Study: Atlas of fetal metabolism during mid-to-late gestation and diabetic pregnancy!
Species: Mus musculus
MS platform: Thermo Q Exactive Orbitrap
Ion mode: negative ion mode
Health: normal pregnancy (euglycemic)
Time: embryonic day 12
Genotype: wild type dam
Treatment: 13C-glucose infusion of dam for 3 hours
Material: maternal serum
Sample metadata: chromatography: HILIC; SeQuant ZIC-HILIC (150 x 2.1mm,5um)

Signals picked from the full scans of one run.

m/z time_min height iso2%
276.8464 13.81 2.6e4 -
442.7862 13.81 2.5e4 -
471.9591 13.81 2.4e4 -
380.8309 13.81 2.4e4 -
342.8632 13.81 2.3e4 -
322.8466 13.81 2.3e4 -
234.9125 13.81 2.2e4 -
240.8948 13.81 2.1e4 -
400.8243 13.81 2.1e4 -
280.8591 13.81 2.0e4 -
298.8281 13.81 1.8e4 -
316.8676 13.81 1.7e4 -
402.8125 13.81 1.7e4 -
388.8184 13.81 1.4e4 -
493.9413 13.81 1.2e4 -
276.9428 13.81 1.0e4 -
174.9454 13.88 1.1e5 -
336.8969 13.88 8.3e4 -
325.1828 13.88 2.1e4 -
414.8736 13.88 1.1e4 -
169.0854 13.88 1.1e4 -
139.0054 13.88 1.1e4 -
269.8713 13.88 1.0e4 -
311.1675 13.94 2.2e4 -
270.9243 13.94 1.4e4 -
340.8384 13.99 2.7e5 -
158.9238 13.99 1.8e5 -
362.8205 13.99 8.9e4 -
182.9869 13.99 8.2e4 -
252.9232 13.99 5.6e4 -
384.8024 13.99 3.1e4 -
551.9253 13.99 2.4e4 -
356.8125 13.99 2.2e4 -
460.7974 13.99 1.9e4 -
320.8610 13.99 1.9e4 -
360.8252 13.99 1.8e4 -
94.9688 13.99 1.8e4 -
422.8297 13.99 1.7e4 -
484.8775 13.99 1.6e4 -
330.9004 13.99 1.6e4 -
438.8019 13.99 1.5e4 -
268.8768 13.99 1.2e4 -
438.8146 14.05 2.3e4 -
135.9434 14.05 2.2e4 -
378.7945 14.05 1.7e4 -
556.7712 14.05 1.2e4 -
540.7990 14.05 1.2e4 -
411.0881 14.11 2.1e4 -
510.8736 14.11 1.3e4 -
94.9821 14.11 1.2e4 -
182.9558 14.17 7.8e4 -
182.9301 14.17 5.4e4 -
100.9840 14.23 4.4e5 -
478.7886 14.23 1.7e4 -
114.9325 14.23 1.0e4 -
94.9914 14.29 3.0e5 -
105.9343 14.29 1.0e4 -
206.0454 14.35 1.1e5 -
168.0485 14.35 4.5e4 -
174.9164 14.35 2.1e4 -
94.9547 14.35 1.6e4 -
408.8887 14.40 2.2e4 -
343.0619 14.40 1.8e4 -
214.9382 14.40 1.4e4 -
258.9023 14.40 1.2e4 -
79.9554 14.40 1.1e4 -
183.0276 14.47 8.0e4 -
194.9386 14.47 4.0e4 -
312.9023 14.47 2.1e4 -
236.9203 14.47 2.0e4 -
156.9472 14.47 1.2e4 -
182.9356 14.52 9.0e4 -
250.0355 14.52 8.9e4 -
158.9424 14.52 7.6e4 -
196.9275 14.52 3.0e4 -
94.9690 14.52 1.9e4 -
166.0295 14.52 1.0e4 -
184.9334 14.58 2.9e4 -
240.8886 14.58 1.7e4 -
416.8307 14.64 2.4e4 -
456.8245 14.64 1.3e4 -
220.9474 14.64 1.0e4 -
235.9523 14.70 3.2e4 -
145.1217 14.70 2.4e4 -
183.0291 14.76 9.4e4 -
185.0264 14.76 3.0e4 -
95.0035 14.76 2.1e4 -
266.0095 14.76 1.4e4 -
215.0460 14.76 1.4e4 -
436.8680 14.76 1.2e4 -
232.9234 14.82 6.6e4 -
407.9001 14.82 3.2e4 -
234.9824 14.82 1.4e4 -
256.9011 14.82 1.1e4 -
233.9230 14.82 1.1e4 -
184.8914 14.88 2.2e4 -
307.9937 14.88 1.4e4 -
310.9008 14.88 1.3e4 -
274.9175 14.88 1.0e4 -
114.9500 14.93 1.9e4 -
492.8594 14.93 1.5e4 -
330.9120 14.93 1.4e4 -
234.9249 14.93 1.4e4 -
210.9249 14.93 1.1e4 -
182.9794 14.99 2.8e4 -
370.8919 14.99 1.1e4 -
152.0701 14.99 1.0e4 -
156.9534 15.05 2.3e4 -
328.9236 15.11 2.7e5 9
352.8944 15.11 2.3e4 -
232.9357 15.11 1.6e4 -
173.9685 15.11 1.3e4 -
412.8606 15.11 1.1e4 -
172.9688 15.16 2.4e5 -
182.9438 15.16 2.2e4 -
354.9023 15.16 1.7e4 -
297.1516 15.16 1.3e4 -
333.8946 15.16 1.2e4 -
408.8997 15.16 1.2e4 -
182.9374 15.22 7.8e4 -
392.8616 15.22 6.9e4 -
182.9302 15.22 6.1e4 -
252.9433 15.22 2.2e4 -
198.9481 15.22 1.5e4 -
430.8168 15.22 1.3e4 -
514.7998 15.22 1.2e4 -
208.9334 15.22 1.0e4 -
250.9466 15.28 3.0e5 -
406.9006 15.28 1.5e5 -
182.9904 15.28 8.6e4 -
154.9457 15.28 7.8e4 -
173.9560 15.28 6.4e4 -
170.9954 15.28 6.0e4 -
174.9531 15.28 3.9e4 -
184.9881 15.28 2.9e4 -
315.8839 15.28 2.8e4 -
498.8247 15.28 2.5e4 -
430.8716 15.28 2.3e4 -
154.9706 15.28 2.3e4 -
270.8920 15.28 2.1e4 -
255.9175 15.28 2.1e4 -
330.8583 15.28 1.8e4 -
232.9483 15.28 1.4e4 -
447.9940 15.28 1.1e4 -
94.9914 15.34 4.6e5 -
234.9311 15.34 1.8e4 -
292.9151 15.34 1.3e4 -
526.8455 15.34 1.1e4 -
314.8846 15.40 1.6e5 -
182.8957 15.40 8.0e4 -
183.0270 15.40 7.9e4 -
251.9460 15.40 3.1e4 -
316.8813 15.40 1.6e4 -
388.8902 15.40 1.5e4 -
372.9131 15.40 1.3e4 -
332.8948 15.46 7.3e4 -
370.8505 15.46 2.2e4 -
175.9315 15.46 1.7e4 -
547.9529 15.46 1.2e4 -
118.0074 15.46 1.2e4 -
94.9758 15.46 1.1e4 -
414.8433 15.52 6.2e4 -
320.8937 15.52 2.4e4 -
536.7807 15.52 1.7e4 -
525.9709 15.52 1.2e4 -
237.1331 15.52 1.0e4 -
354.8769 15.57 1.1e5 -
336.8666 15.57 6.3e4 -
154.9581 15.57 5.7e4 -
436.8248 15.57 3.1e4 -
276.9249 15.57 1.6e4 -
209.0892 15.57 1.2e4 -
254.9180 15.63 2.0e5 -
316.0435 15.63 1.8e4 -
392.8333 15.63 1.7e4 -
356.8650 15.63 1.5e4 -
185.0281 15.69 2.2e4 -
420.8505 15.69 1.8e4 -
377.8582 15.69 1.3e4 -
176.9403 15.75 1.9e4 -
415.8433 15.75 1.6e4 -
256.9147 15.75 1.4e4 -
94.9820 15.75 1.4e4 -
194.9630 15.75 1.3e4 -
337.8657 15.75 1.1e4 -
260.8912 15.75 1.1e4 -
327.9837 15.75 1.1e4 -
194.9509 15.81 1.3e5 -
290.0281 15.81 4.9e4 -
520.8068 15.81 3.6e4 -
182.9974 15.81 2.6e4 -
254.9302 15.81 1.5e4 -
378.8571 15.81 1.3e4 -
526.8136 15.81 1.2e4 -
132.9656 15.81 1.0e4 -
294.9103 15.87 5.8e4 -
476.8159 15.87 1.9e4 -
280.8812 15.87 1.7e4 -
116.9579 15.93 9.3e4 -
376.8588 15.93 8.2e4 -
